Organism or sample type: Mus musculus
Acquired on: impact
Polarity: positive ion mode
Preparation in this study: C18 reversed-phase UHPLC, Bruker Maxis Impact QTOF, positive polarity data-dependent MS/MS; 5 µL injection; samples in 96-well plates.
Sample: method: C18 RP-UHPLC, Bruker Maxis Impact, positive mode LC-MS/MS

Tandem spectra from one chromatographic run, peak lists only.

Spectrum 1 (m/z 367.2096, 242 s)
86.0972 3
91.0556 3
132.0819 4
134.0955 3
136.0751 3
159.0927 11
349.2476 4
365.1920 3
367.2100 100

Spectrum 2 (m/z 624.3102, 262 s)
540.0060 11
622.0290 100

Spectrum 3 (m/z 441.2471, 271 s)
120.0800 10
137.0616 5
211.0900 10
253.1428 10
439.2299 6
441.2468 100

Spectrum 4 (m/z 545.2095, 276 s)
159.1160 4
269.1924 4
393.2808 7
411.2921 28
412.2953 13
429.3009 100
430.3020 38
431.3069 5

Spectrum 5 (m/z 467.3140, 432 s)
149.0974 15
294.3120 4
317.2456 13
339.2217 5
357.2284 3
464.3043 3
467.3134 100

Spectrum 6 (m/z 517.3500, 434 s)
357.2380 4
473.2677 3
517.3509 100

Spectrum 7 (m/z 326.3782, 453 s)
186.2222 27
326.3789 100

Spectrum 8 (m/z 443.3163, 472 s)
95.0871 5
149.0951 6
151.0757 100
152.0782 12
163.0757 5
165.0902 15
177.0913 12
189.0915 5
191.1083 44
192.1096 7
205.1230 40

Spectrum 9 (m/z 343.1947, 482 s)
105.0009 5
211.0668 5
343.1949 100

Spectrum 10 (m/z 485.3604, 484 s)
186.0676 3
321.2777 61
322.2789 9
483.3417 7
485.3591 100

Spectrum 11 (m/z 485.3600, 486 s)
187.0759 3
321.2778 66
322.2805 19
483.3446 9
483.3775 12
485.3595 100

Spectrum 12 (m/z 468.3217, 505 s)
172.0504 9
173.0574 4
187.0368 6
190.0590 1
213.0903 4
319.2606 22
320.2651 4
453.2960 1
468.3217 100
